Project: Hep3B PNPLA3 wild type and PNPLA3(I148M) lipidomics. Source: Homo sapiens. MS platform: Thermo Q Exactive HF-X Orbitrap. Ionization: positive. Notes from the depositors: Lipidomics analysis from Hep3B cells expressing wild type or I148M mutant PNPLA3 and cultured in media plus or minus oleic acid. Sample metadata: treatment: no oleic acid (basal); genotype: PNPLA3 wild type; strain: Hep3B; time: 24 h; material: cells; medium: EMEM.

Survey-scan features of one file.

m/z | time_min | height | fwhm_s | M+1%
796.5845 | 14.65 | 2.7e7 | 8 | 52
785.6531 | 14.68 | 7.4e7 | 17 | 51
1134.7873 | 14.89 | 1.1e7 | 7 | 71
772.5848 | 14.99 | 1.9e7 | 7 | 47
799.6684 | 15.04 | 5.0e7 | 16 | 51
591.4956 | 15.07 | 1.8e7 | 7 | 40
313.2734 | 15.08 | 5.5e7 | 8 | 21
586.5402 | 15.08 | 2.9e7 | 6 | 43
551.5031 | 15.08 | 1.8e7 | 6 | 38
1186.0179 | 15.08 | 1.4e7 | 8 | 80
1281.8404 | 15.08 | 9.3e6 | 6 | 73
617.5112 | 15.10 | 3.2e7 | 12 | 43
1181.0626 | 15.10 | 7.9e6 | 7 | 73
612.5559 | 15.11 | 8.9e7 | 8 | 41
577.5188 | 15.11 | 3.3e7 | 8 | 43
1108.7714 | 15.11 | 1.8e7 | 7 | 63
1207.0781 | 15.11 | 9.1e6 | 6 | 84
339.2892 | 15.13 | 6.7e7 | 8 | 25
1212.0336 | 15.13 | 1.4e7 | 10 | 83
633.4852 | 15.13 | 9.7e6 | 12 | -
638.5716 | 15.14 | 9.5e7 | 8 | 43
603.5344 | 15.14 | 2.3e7 | 8 | 45
1238.0494 | 15.14 | 1.0e7 | 7 | 88
643.5269 | 15.16 | 2.9e7 | 8 | 42
659.5008 | 15.16 | 9.8e6 | 7 | 45
662.5716 | 15.20 | 4.6e7 | 5 | 44
667.5270 | 15.22 | 2.5e7 | 5 | 43
683.5009 | 15.22 | 8.0e6 | 5 | 44
773.6533 | 15.39 | 1.8e7 | 22 | 49
802.6319 | 15.40 | 8.2e6 | 33 | 50
780.5901 | 15.42 | 8.6e6 | 7 | 49
906.2590 | 15.51 | 1.2e7 | 8 | 90
646.6129 | 15.63 | 3.3e7 | 6 | 49
628.6024 | 15.63 | 2.8e7 | 6 | 45
668.5943 | 15.63 | 2.5e7 | 6 | 47
690.6502 | 15.63 | 8.3e6 | 6 | 43
799.6686 | 15.65 | 2.6e7 | 16 | 48
810.6815 | 15.65 | 2.5e7 | 6 | 56
832.6624 | 15.65 | 9.4e6 | 6 | 51
792.6707 | 15.65 | 7.9e6 | 5 | 62
813.6841 | 15.74 | 4.0e8 | 16 | 53
835.6657 | 15.74 | 4.1e7 | 14 | 52
774.6006 | 15.78 | 1.7e7 | 8 | 44
620.5973 | 15.83 | 2.1e7 | 5 | 43
602.5867 | 15.83 | 1.8e7 | 5 | 45
642.5791 | 15.83 | 1.2e7 | 6 | 48
784.6658 | 15.86 | 3.0e7 | 6 | 50
766.6551 | 15.86 | 9.2e6 | 6 | 49
806.6478 | 15.86 | 8.6e6 | 6 | 59
850.6301 | 15.92 | 7.7e6 | 8 | 72
787.6685 | 15.99 | 1.9e8 | 20 | 50
809.6504 | 15.99 | 1.8e7 | 15 | 49
842.6628 | 15.99 | 1.1e7 | 26 | 57
656.5949 | 16.10 | 8.6e6 | 6 | 52
634.6130 | 16.10 | 7.7e6 | 6 | 45
816.6474 | 16.11 | 2.3e7 | 27 | 49
790.6310 | 16.11 | 1.0e7 | 20 | 53
824.6155 | 16.13 | 2.3e7 | 6 | 55
815.6940 | 16.31 | 3.1e7 | 19 | 35
645.5426 | 16.39 | 1.2e7 | 13 | 42
1136.8030 | 16.42 | 3.1e7 | 5 | 67
671.5582 | 16.42 | 1.4e7 | 5 | 46
666.6028 | 16.44 | 1.9e7 | 6 | 48
827.7000 | 16.47 | 1.1e7 | 14 | 58
614.5716 | 16.48 | 1.6e7 | 6 | 47
619.5270 | 16.48 | 1.4e7 | 6 | 41
798.6815 | 16.48 | 1.3e7 | 6 | 50
634.6131 | 16.48 | 9.9e6 | 6 | 46
579.5345 | 16.48 | 8.4e6 | 6 | 39
640.5873 | 16.50 | 1.8e7 | 5 | 45
341.3049 | 16.50 | 1.2e7 | 5 | 22
648.6289 | 16.67 | 8.4e7 | 5 | 48
630.6184 | 16.67 | 7.0e7 | 5 | 49
670.6107 | 16.67 | 4.2e7 | 6 | 48
692.6663 | 16.67 | 1.2e7 | 6 | 47
967.8802 | 16.73 | 1.4e7 | 7 | 73
801.6846 | 16.77 | 5.9e7 | 18 | 52
606.6179 | 16.82 | 1.1e7 | 6 | 43
622.6133 | 16.83 | 3.4e7 | 5 | 47
604.6028 | 16.83 | 3.1e7 | 5 | 45
644.5953 | 16.83 | 2.2e7 | 5 | 46
812.6974 | 17.03 | 6.8e7 | 5 | 54
794.6867 | 17.03 | 1.8e7 | 5 | 59
834.6790 | 17.03 | 1.7e7 | 5 | 50
648.6288 | 17.08 | 6.2e7 | 5 | 46
630.6183 | 17.08 | 4.9e7 | 5 | 46
670.6106 | 17.08 | 3.2e7 | 6 | 48
841.7157 | 17.08 | 1.8e7 | 17 | 53
692.6661 | 17.08 | 9.7e6 | 6 | 49
852.6463 | 17.25 | 1.4e7 | 5 | 61
967.8796 | 17.30 | 2.8e7 | 7 | 70
815.6998 | 17.31 | 2.5e8 | 15 | 52
837.6814 | 17.33 | 2.0e7 | 13 | 53
636.6287 | 17.39 | 1.5e7 | 8 | 48
618.6181 | 17.39 | 1.4e7 | 7 | 48
658.6110 | 17.39 | 1.2e7 | 7 | 43
1266.1309 | 17.45 | 1.1e7 | 6 | 96
1283.1574 | 17.45 | 7.7e6 | 6 | 88
608.6339 | 17.69 | 7.6e6 | 6 | 44
650.6442 | 17.86 | 1.5e8 | 5 | 47
632.6337 | 17.86 | 1.3e8 | 5 | 46
672.6262 | 17.86 | 4.7e7 | 5 | 48
694.6815 | 17.86 | 1.4e7 | 5 | 41
812.6549 | 18.14 | 1.3e7 | 6 | 53
1388.9596 | 18.18 | 8.8e6 | 10 | 86
1414.9745 | 18.28 | 2.3e7 | 9 | 85
738.6604 | 18.31 | 1.4e7 | 9 | 50
764.6759 | 18.35 | 1.5e7 | 8 | 59
1440.9900 | 18.40 | 2.1e7 | 10 | 87
882.7331 | 18.48 | 6.3e7 | 4 | 66
1467.0055 | 18.50 | 1.3e7 | 8 | 90
636.6652 | 18.56 | 1.2e7 | 5 | 50
1390.9752 | 18.62 | 1.2e7 | 12 | 82
678.6757 | 18.64 | 1.3e7 | 6 | 47
660.6651 | 18.64 | 8.3e6 | 6 | 51
1416.9901 | 18.68 | 4.3e7 | 9 | 85
866.7234 | 18.70 | 1.4e7 | 6 | 64
790.6917 | 18.70 | 1.2e7 | 21 | 54
840.7073 | 18.71 | 1.3e7 | 6 | 58
383.3305 | 18.76 | 9.6e6 | 5 | 26
1443.0057 | 18.79 | 5.3e7 | 9 | 87
1469.0213 | 18.89 | 2.8e7 | 10 | 91
842.7227 | 18.93 | 1.3e7 | 9 | 77
816.7067 | 18.95 | 1.6e7 | 6 | 57
792.7070 | 19.02 | 2.2e8 | 9 | 57
797.6623 | 19.02 | 1.9e7 | 18 | 57
771.6466 | 19.02 | 1.9e7 | 9 | 57
521.4560 | 19.02 | 1.7e7 | 6 | 35
766.6915 | 19.05 | 2.4e8 | 7 | 54
740.6757 | 19.05 | 7.9e7 | 6 | 54
495.4405 | 19.05 | 1.2e7 | 5 | 31
549.4875 | 19.05 | 7.8e6 | 7 | 40
1419.0052 | 19.10 | 2.1e7 | 11 | 84
818.7227 | 19.12 | 8.1e7 | 25 | 63
823.6783 | 19.12 | 7.9e6 | 26 | 62
1445.0212 | 19.15 | 5.0e7 | 11 | 91
868.7386 | 19.17 | 4.1e7 | 6 | 64
842.7229 | 19.17 | 2.8e7 | 5 | 66
1471.0367 | 19.24 | 4.1e7 | 11 | 89
880.7173 | 19.26 | 1.6e8 | 5 | 64
863.6909 | 19.26 | 5.9e7 | 5 | 61
907.7279 | 19.26 | 1.9e7 | 5 | 70
885.6727 | 19.26 | 1.2e7 | 5 | 61
944.7698 | 19.29 | 1.1e7 | 4 | 68
806.7229 | 19.35 | 8.2e7 | 8 | 60
844.7384 | 19.35 | 6.4e7 | 12 | 64
681.6501 | 19.35 | 1.3e7 | 266 | 48
811.6782 | 19.35 | 8.0e6 | 11 | 52
920.7696 | 19.36 | 4.4e7 | 6 | 74
894.7541 | 19.37 | 1.1e8 | 5 | 69
868.7385 | 19.37 | 9.1e7 | 4 | 61
780.7072 | 19.37 | 8.2e7 | 6 | 56
832.7384 | 19.37 | 3.2e7 | 16 | 62
899.7094 | 19.37 | 9.1e6 | 6 | 61
754.6916 | 19.39 | 1.9e7 | 5 | 59
873.6934 | 19.39 | 8.0e6 | 4 | 57
946.7852 | 19.45 | 1.2e7 | 10 | 75
858.7542 | 19.48 | 9.5e6 | 15 | 75
1447.0359 | 19.57 | 1.4e7 | 10 | 84
875.7092 | 19.57 | 1.1e7 | 6 | 57
870.7540 | 19.58 | 1.2e8 | 6 | 64
844.7384 | 19.58 | 8.1e7 | 5 | 61
896.7696 | 19.58 | 8.0e7 | 6 | 66
923.7869 | 19.58 | 1.8e7 | 6 | 49
1473.0511 | 19.58 | 1.2e7 | 8 | 86
825.6939 | 19.61 | 2.4e7 | 17 | 50
876.7634 | 19.63 | 1.0e7 | 17 | 58
848.7601 | 19.64 | 8.4e7 | 18 | -
575.5029 | 19.64 | 3.2e7 | 5 | 39
1649.4587 | 19.64 | 1.5e7 | 10 | 119
820.7383 | 19.66 | 1.1e9 | 9 | 58
549.4874 | 19.66 | 7.2e7 | 7 | 36
1597.4282 | 19.66 | 5.5e7 | 6 | 117
521.4561 | 19.66 | 5.5e7 | 7 | 33
1623.4436 | 19.66 | 3.6e7 | 6 | 114
850.7473 | 19.66 | 9.4e6 | 9 | 67
794.7229 | 19.67 | 1.2e9 | 6 | 56
1571.4126 | 19.67 | 5.3e7 | 5 | 114
577.5188 | 19.67 | 2.2e7 | 6 | 36
547.4717 | 19.67 | 2.0e7 | 10 | 43
523.4721 | 19.69 | 4.3e7 | 5 | 34
1545.3963 | 19.69 | 2.9e7 | 4 | 97
799.6780 | 19.69 | 2.0e7 | 9 | 54
768.7072 | 19.70 | 4.2e8 | 5 | 52
495.4404 | 19.70 | 4.2e7 | 7 | 34
551.5035 | 19.72 | 1.6e7 | 4 | 42
773.6625 | 19.72 | 9.7e6 | 5 | 54
922.7850 | 19.75 | 4.4e7 | 6 | 71
846.7540 | 19.76 | 4.1e8 | 18 | 63
896.7695 | 19.76 | 1.4e8 | 5 | 62
852.7128 | 19.78 | 9.1e6 | 12 | -
870.7540 | 19.79 | 9.3e7 | 5 | 67
782.7228 | 19.85 | 2.9e7 | 5 | 56
851.7095 | 19.85 | 1.7e7 | 11 | -
884.7697 | 19.87 | 1.8e7 | 6 | 67
877.7245 | 19.87 | 1.0e7 | 11 | 65
911.7882 | 19.87 | 9.4e6 | 11 | -
858.7544 | 19.88 | 9.0e6 | 5 | -
872.7695 | 19.91 | 1.9e8 | 17 | 63
948.8009 | 19.91 | 7.3e7 | 4 | 68
860.7697 | 19.92 | 1.7e8 | 12 | 63
910.7852 | 19.92 | 1.5e7 | 10 | -
839.7097 | 19.92 | 1.5e7 | 10 | 53
834.7542 | 19.94 | 4.2e8 | 7 | 59
808.7385 | 19.95 | 4.1e8 | 6 | 56
922.7854 | 19.95 | 2.8e8 | 5 | 65
563.5032 | 19.95 | 1.5e7 | 5 | 34
535.4717 | 19.95 | 1.3e7 | 6 | 42
1625.4585 | 19.95 | 9.4e6 | 5 | 117
561.4874 | 19.95 | 7.8e6 | 8 | 34
702.6218 | 19.97 | 1.9e7 | 266 | -
813.6936 | 19.97 | 1.4e7 | 7 | 61
523.4719 | 19.97 | 9.0e6 | 5 | 33
896.7697 | 19.98 | 2.5e8 | 4 | 64
782.7228 | 19.98 | 1.0e8 | 5 | 52
901.7251 | 19.98 | 8.4e6 | 5 | 70
886.7854 | 20.01 | 4.2e7 | 11 | 71
974.8165 | 20.01 | 9.5e6 | 6 | 87
950.8165 | 20.06 | 7.1e7 | 8 | 70
929.7564 | 20.09 | 1.4e7 | 5 | 69
924.8011 | 20.10 | 2.4e8 | 7 | 70
898.7855 | 20.12 | 4.1e8 | 5 | 64
903.7408 | 20.12 | 1.8e7 | 5 | 59
912.8007 | 20.12 | 9.4e6 | 5 | 66
796.7386 | 20.13 | 2.2e7 | 4 | -
976.8318 | 20.13 | 1.4e7 | 4 | 70
872.7698 | 20.15 | 1.6e8 | 5 | 65
879.7404 | 20.15 | 1.5e7 | 5 | 64
1729.5247 | 20.15 | 9.3e6 | 5 | 105
1755.5374 | 20.15 | 8.0e6 | 3 | 106
930.8101 | 20.15 | 7.7e6 | 5 | 60
874.7851 | 20.16 | 9.6e8 | 5 | 62
1731.5356 | 20.16 | 2.0e7 | 5 | 105
829.7979 | 20.18 | 4.2e8 | 5 | 56
1705.5221 | 20.18 | 5.6e7 | 5 | 114
603.5341 | 20.18 | 3.8e7 | 5 | 46
570.5468 | 20.18 | 2.9e7 | 5 | 37
828.7915 | 20.18 | 2.6e7 | 5 | -
853.7256 | 20.18 | 1.8e7 | 7 | 56
1686.5560 | 20.18 | 1.6e7 | 4 | 106
848.7698 | 20.19 | 2.1e9 | 6 | 60
1679.5064 | 20.19 | 1.2e8 | 5 | 117
575.5030 | 20.19 | 7.1e7 | 6 | 42
1660.5376 | 20.19 | 3.7e7 | 5 | 108
1634.5215 | 20.21 | 2.5e7 | 5 | 114
822.7541 | 20.22 | 1.9e9 | 7 | 58
1653.4907 | 20.22 | 1.5e8 | 5 | 126
549.4874 | 20.22 | 1.4e8 | 8 | 37
577.5187 | 20.22 | 9.7e7 | 5 | 36
828.7128 | 20.22 | 8.4e6 | 10 | -
1627.4748 | 20.24 | 1.4e8 | 5 | 114
815.8959 | 20.24 | 7.7e6 | 5 | -
523.4718 | 20.25 | 9.0e7 | 6 | 38
1601.4591 | 20.25 | 8.1e7 | 5 | 112
796.7384 | 20.27 | 7.6e8 | 5 | 55
551.5032 | 20.27 | 7.3e7 | 6 | 34
1575.4439 | 20.27 | 2.6e7 | 5 | 111
950.8161 | 20.28 | 2.8e7 | 5 | 75
827.7097 | 20.28 | 1.6e7 | 10 | -
801.6940 | 20.28 | 8.2e6 | 5 | 75
874.7854 | 20.30 | 8.7e8 | 8 | 63
601.5186 | 20.30 | 1.7e7 | 8 | 44
886.7847 | 20.30 | 7.7e6 | 6 | 67
924.8008 | 20.31 | 5.7e7 | 6 | 68
1731.5373 | 20.31 | 1.4e7 | 8 | 115
938.8159 | 20.34 | 1.5e7 | 7 | 75
879.7407 | 20.34 | 1.4e7 | 9 | 58
904.7940 | 20.34 | 9.2e6 | 7 | -
898.7850 | 20.36 | 3.0e7 | 5 | 67
1668.5085 | 20.36 | 8.1e6 | 8 | 50
900.8009 | 20.39 | 2.6e8 | 6 | 68
810.7541 | 20.39 | 6.8e7 | 4 | 58
912.8006 | 20.39 | 1.5e7 | 7 | 69
888.8010 | 20.42 | 3.8e8 | 5 | 65
893.7560 | 20.42 | 1.2e7 | 3 | 51
976.8313 | 20.42 | 9.4e6 | 5 | 66
1733.5520 | 20.43 | 1.4e7 | 4 | 122
1719.5380 | 20.43 | 1.0e7 | 5 | 104
589.5186 | 20.45 | 2.3e7 | 6 | 44
862.7856 | 20.46 | 1.1e9 | 5 | 62
1707.5372 | 20.46 | 3.5e7 | 4 | 128
867.7407 | 20.46 | 2.0e7 | 6 | 63
918.8107 | 20.46 | 1.1e7 | 6 | 66
563.5030 | 20.47 | 5.9e7 | 6 | 40
1681.5223 | 20.47 | 4.1e7 | 4 | 103
836.7700 | 20.49 | 1.0e9 | 5 | 59
1655.5068 | 20.49 | 3.7e7 | 5 | 102
950.8167 | 20.49 | 3.0e7 | 6 | 68
892.7949 | 20.49 | 1.3e7 | 6 | 47
841.7251 | 20.50 | 2.3e7 | 6 | 55
551.5031 | 20.50 | 2.0e7 | 5 | 40
1629.4909 | 20.50 | 1.5e7 | 5 | 113
810.7542 | 20.52 | 3.4e8 | 5 | 54
924.8009 | 20.52 | 6.2e7 | 5 | 69
914.8166 | 20.52 | 3.0e7 | 11 | 75
537.4875 | 20.52 | 2.5e7 | 6 | 33
815.7091 | 20.53 | 1.1e7 | 5 | 57
978.8478 | 20.55 | 1.3e8 | 5 | 75
952.8323 | 20.58 | 5.1e8 | 5 | 67
957.7873 | 20.58 | 1.7e7 | 5 | 70
931.7723 | 20.59 | 1.1e7 | 5 | 69
926.8165 | 20.61 | 3.6e8 | 5 | 66
369.3512 | 20.61 | 3.6e7 | 5 | 30
714.6177 | 20.61 | 2.6e7 | 5 | 58
940.8309 | 20.61 | 9.8e6 | 6 | 72
902.8164 | 20.64 | 1.5e9 | 4 | 64
824.7689 | 20.64 | 2.6e7 | 5 | 58
907.7714 | 20.64 | 2.2e7 | 5 | 63
958.8406 | 20.64 | 9.6e6 | 5 | 73
1787.5982 | 20.65 | 3.6e7 | 4 | 120
1761.5843 | 20.67 | 1.0e8 | 4 | 134
603.5340 | 20.67 | 9.8e7 | 6 | 41
881.7558 | 20.67 | 2.0e7 | 6 | 58
932.8241 | 20.67 | 8.0e6 | 6 | 77
876.8008 | 20.68 | 3.0e9 | 5 | 63
1735.5686 | 20.68 | 2.6e8 | 4 | 124
869.2578 | 20.68 | 1.1e7 | 5 | -
884.4422 | 20.68 | 9.9e6 | 5 | -
1709.5532 | 20.71 | 2.5e8 | 5 | 122
577.5185 | 20.71 | 2.2e8 | 7 | 41
858.0868 | 20.73 | 8.3e6 | 6 | -
850.7852 | 20.74 | 2.7e9 | 6 | 59
1683.5376 | 20.74 | 3.3e8 | 4 | 114
1689.4954 | 20.74 | 9.5e6 | 5 | 55
843.5750 | 20.74 | 8.7e6 | 6 | -
1657.5218 | 20.76 | 2.0e8 | 5 | 114
855.7408 | 20.76 | 1.7e7 | 12 | 56
549.4873 | 20.76 | 1.3e7 | 6 | 42
551.5029 | 20.77 | 2.0e8 | 6 | 37
824.7697 | 20.79 | 1.7e9 | 5 | 59
1631.5063 | 20.79 | 1.2e8 | 5 | 110
523.4717 | 20.79 | 1.1e7 | 5 | 34
829.7245 | 20.80 | 1.9e7 | 6 | 56
880.7969 | 20.80 | 9.4e6 | 6 | 65
902.8164 | 20.82 | 3.0e8 | 6 | 65
952.8322 | 20.82 | 8.7e6 | 6 | 67
1697.5540 | 20.83 | 8.5e6 | 9 | 96
881.7559 | 20.85 | 1.3e7 | 5 | -
1723.5688 | 20.85 | 8.5e6 | 6 | 113
980.8627 | 20.86 | 2.8e7 | 5 | 67
940.8313 | 20.86 | 8.6e6 | 6 | 73
838.7852 | 20.88 | 1.4e8 | 5 | 57
928.8318 | 20.88 | 1.0e8 | 8 | 69
916.8321 | 20.89 | 2.5e8 | 5 | 66
954.8477 | 20.89 | 8.0e7 | 5 | 73
369.3512 | 20.89 | 1.9e7 | 5 | 30
690.6179 | 20.89 | 8.6e6 | 4 | 51
862.7848 | 20.89 | 8.3e6 | 5 | 68
617.5496 | 20.91 | 1.4e7 | 5 | 43
890.8166 | 20.92 | 9.5e8 | 5 | 63
895.7721 | 20.92 | 2.3e7 | 5 | 66
1763.6000 | 20.92 | 1.8e7 | 4 | 126
946.8409 | 20.92 | 1.2e7 | 5 | 70
591.5342 | 20.95 | 3.3e7 | 7 | 39
1737.5846 | 20.95 | 2.4e7 | 5 | 131
864.8010 | 20.97 | 1.1e9 | 6 | 60
1711.5692 | 20.97 | 3.0e7 | 4 | 127
869.7562 | 20.97 | 2.7e7 | 7 | 58
920.8261 | 20.98 | 1.6e7 | 5 | 61
1006.8789 | 21.00 | 1.7e7 | 9 | 73
1685.5528 | 21.00 | 1.4e7 | 5 | 142
838.7853 | 21.01 | 4.5e8 | 5 | 59
565.5186 | 21.01 | 2.7e7 | 6 | 41
843.7406 | 21.03 | 2.0e7 | 5 | 54
894.8103 | 21.03 | 9.5e6 | 5 | 62
980.8634 | 21.04 | 9.2e7 | 6 | 70
942.8473 | 21.04 | 1.2e7 | 14 | 75
369.3513 | 21.06 | 9.3e6 | 4 | 31
954.8476 | 21.07 | 8.9e7 | 5 | 69
935.8029 | 21.09 | 2.3e7 | 4 | 64
986.8734 | 21.09 | 1.4e7 | 4 | 65
930.8476 | 21.10 | 9.1e8 | 4 | 66
1843.6616 | 21.10 | 1.3e7 | 4 | 150
1817.6470 | 21.11 | 3.8e7 | 4 | 130
631.5651 | 21.11 | 3.4e7 | 6 | 43
909.7879 | 21.13 | 2.7e7 | 6 | 67
960.8569 | 21.13 | 1.4e7 | 5 | 69
904.8320 | 21.14 | 1.9e9 | 5 | 63
1791.6316 | 21.14 | 1.0e8 | 4 | 124
603.5341 | 21.16 | 2.0e7 | 8 | 41
928.8310 | 21.16 | 1.3e7 | 4 | 60
1765.6160 | 21.17 | 1.1e8 | 5 | 118
605.5497 | 21.17 | 7.8e7 | 7 | 47
871.2453 | 21.19 | 7.7e6 | 4 | -
878.8166 | 21.20 | 2.5e9 | 5 | 62
1739.6001 | 21.20 | 1.7e8 | 4 | 124
577.5185 | 21.20 | 6.0e7 | 6 | 44
883.7717 | 21.20 | 2.4e7 | 7 | 71
934.8431 | 21.20 | 1.1e7 | 7 | 74
1713.5846 | 21.23 | 1.1e8 | 4 | 117
579.5342 | 21.23 | 1.1e8 | 6 | 42
852.8009 | 21.25 | 1.5e9 | 6 | 59
1687.5684 | 21.25 | 7.6e7 | 4 | 123
551.5028 | 21.25 | 5.3e7 | 5 | 39
1501.3842 | 21.26 | 9.0e6 | 7 | 94
857.7560 | 21.28 | 3.3e7 | 6 | 54
908.8253 | 21.28 | 1.2e7 | 5 | 65
873.7300 | 21.28 | 8.7e6 | 4 | 43
666.6186 | 21.29 | 2.3e7 | 4 | 58
1263.1712 | 21.29 | 1.5e7 | 4 | 101
